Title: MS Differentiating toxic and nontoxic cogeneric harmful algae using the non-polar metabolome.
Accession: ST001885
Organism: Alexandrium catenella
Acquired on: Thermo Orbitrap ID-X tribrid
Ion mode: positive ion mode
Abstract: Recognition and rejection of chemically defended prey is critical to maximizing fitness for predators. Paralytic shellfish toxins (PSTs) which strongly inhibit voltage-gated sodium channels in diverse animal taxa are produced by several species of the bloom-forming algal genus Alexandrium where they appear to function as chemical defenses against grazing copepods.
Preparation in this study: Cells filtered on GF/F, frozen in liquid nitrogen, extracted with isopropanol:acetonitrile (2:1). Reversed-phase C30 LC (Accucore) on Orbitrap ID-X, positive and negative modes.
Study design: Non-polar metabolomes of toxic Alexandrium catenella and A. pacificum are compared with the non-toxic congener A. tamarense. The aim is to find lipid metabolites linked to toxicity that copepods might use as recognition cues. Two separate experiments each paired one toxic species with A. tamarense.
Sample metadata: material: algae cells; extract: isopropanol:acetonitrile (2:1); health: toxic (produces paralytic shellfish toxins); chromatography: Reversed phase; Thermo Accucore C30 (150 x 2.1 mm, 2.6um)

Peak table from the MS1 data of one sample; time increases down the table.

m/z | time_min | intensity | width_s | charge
929.685 | 6.66 | 4.0e5 | 14 | 1
1599.084 | 6.67 | 3.0e6 | 4 | 1
920.698 | 6.67 | 3.0e6 | 6 | 1
862.713 | 6.67 | 1.1e6 | 4 | 1
1099.709 | 6.67 | 1.1e6 | 4 | 1
1148.870 | 6.67 | 5.3e5 | 3 | 1
953.764 | 6.67 | 3.9e5 | 4 | -
924.729 | 6.68 | 3.1e6 | 6 | -
904.761 | 6.68 | 4.6e5 | 5 | 1
1121.691 | 6.68 | 4.4e5 | 3 | 1
930.718 | 6.69 | 2.2e6 | 12 | 1
904.703 | 6.69 | 1.8e6 | 7 | 1
900.708 | 6.69 | 1.7e6 | 3 | 1
858.661 | 6.69 | 1.5e6 | 3 | 1
1120.769 | 6.69 | 1.1e6 | 4 | 1
740.640 | 6.69 | 8.7e5 | 3 | 1
914.724 | 6.69 | 8.4e5 | 2 | -
998.781 | 6.69 | 6.8e5 | 4 | 1
984.765 | 6.69 | 6.1e5 | 6 | -
1016.755 | 6.69 | 5.7e5 | 9 | 1
956.734 | 6.69 | 3.9e6 | 9 | 1
911.616 | 6.69 | 3.1e6 | 3 | 1
990.755 | 6.69 | 2.9e6 | 3 | 1
928.703 | 6.69 | 1.4e6 | 7 | 1
933.270 | 6.69 | 9.1e5 | 2 | -
835.585 | 6.69 | 9.0e5 | 3 | 1
976.759 | 6.69 | 8.9e5 | 2 | 1
842.630 | 6.69 | 8.6e5 | 4 | 1
934.676 | 6.69 | 6.8e5 | 2 | -
1442.403 | 6.69 | 5.3e5 | 2 | -
806.687 | 6.69 | 5.2e5 | 3 | 1
1025.764 | 6.69 | 5.1e5 | 8 | -
974.781 | 6.69 | 4.3e5 | 5 | 1
873.701 | 6.70 | 3.3e6 | 8 | -
766.656 | 6.70 | 1.3e6 | 3 | 1
1024.797 | 6.70 | 7.2e5 | 6 | 1
852.729 | 6.70 | 6.0e5 | 3 | 1
894.661 | 6.70 | 5.2e5 | 4 | 1
1186.943 | 6.70 | 4.5e5 | 3 | -
804.668 | 6.70 | 4.4e5 | 7 | -
1190.917 | 6.71 | 2.5e6 | 4 | 1
954.718 | 6.71 | 2.2e6 | 6 | 1
902.688 | 6.71 | 1.6e6 | 6 | -
943.743 | 6.71 | 8.9e5 | 13 | 1
942.776 | 6.71 | 8.8e5 | 4 | 1
998.744 | 6.71 | 7.5e5 | 13 | 1
1072.760 | 6.71 | 6.0e5 | 4 | 1
1138.834 | 6.72 | 2.5e6 | 3 | 1
806.630 | 6.72 | 1.5e6 | 3 | 1
788.640 | 6.72 | 8.0e5 | 5 | 1
1802.359 | 6.72 | 7.0e5 | 2 | -
962.693 | 6.72 | 4.7e5 | 9 | -
934.711 | 6.73 | 4.1e6 | 4 | 1
887.569 | 6.73 | 3.0e6 | 4 | 1
1026.776 | 6.73 | 2.6e6 | 4 | 1
1002.698 | 6.73 | 5.2e5 | 3 | -
1031.731 | 6.73 | 5.1e5 | 3 | 1
593.598 | 6.74 | 3.3e6 | 3 | 1
694.719 | 6.74 | 2.3e6 | 3 | 1
1787.419 | 6.74 | 2.3e6 | 2 | 1
680.703 | 6.74 | 2.2e6 | 4 | 1
1761.403 | 6.74 | 1.4e6 | 3 | 1
1289.865 | 6.74 | 1.3e6 | 3 | 1
1407.005 | 6.74 | 1.3e6 | 3 | 1
1118.786 | 6.74 | 1.3e6 | 4 | -
1272.838 | 6.74 | 6.6e5 | 3 | 1
930.661 | 6.74 | 6.1e5 | 3 | 1
638.656 | 6.74 | 4.6e5 | 4 | -
920.755 | 6.75 | 2.4e6 | 3 | 1
897.680 | 6.75 | 2.3e6 | 3 | 1
856.645 | 6.75 | 1.9e6 | 3 | 1
871.664 | 6.75 | 1.5e6 | 3 | 1
1119.790 | 6.75 | 1.4e6 | 3 | 1
846.682 | 6.75 | 1.3e6 | 6 | 1
1238.865 | 6.75 | 1.2e6 | 3 | 1
812.698 | 6.75 | 1.0e6 | 4 | 1
874.704 | 6.75 | 9.6e5 | 6 | -
877.675 | 6.75 | 8.1e5 | 6 | -
1024.760 | 6.75 | 7.2e5 | 12 | -
782.645 | 6.75 | 6.8e5 | 6 | 1
1098.855 | 6.75 | 5.8e5 | 3 | 1
776.640 | 6.75 | 5.0e5 | 4 | -
1022.749 | 6.75 | 4.7e5 | 7 | -
961.754 | 6.75 | 4.3e5 | 6 | -
1255.892 | 6.75 | 4.1e5 | 3 | -
910.693 | 6.76 | 3.1e6 | 3 | 1
903.564 | 6.76 | 2.5e6 | 3 | 1
802.656 | 6.76 | 1.9e6 | 4 | 1
900.672 | 6.76 | 1.2e6 | 4 | 1
948.786 | 6.76 | 8.3e5 | 3 | -
872.734 | 6.76 | 8.2e5 | 3 | 1
876.672 | 6.76 | 8.1e5 | 7 | -
877.653 | 6.76 | 7.6e5 | 3 | 1
1004.792 | 6.76 | 5.5e5 | 3 | -
824.698 | 6.76 | 5.4e5 | 5 | 1
818.630 | 6.76 | 5.3e5 | 4 | -
983.753 | 6.76 | 5.2e5 | 4 | -
886.750 | 6.76 | 4.7e5 | 4 | 1
966.754 | 6.77 | 4.0e6 | 3 | 1
887.616 | 6.77 | 2.6e6 | 3 | 1
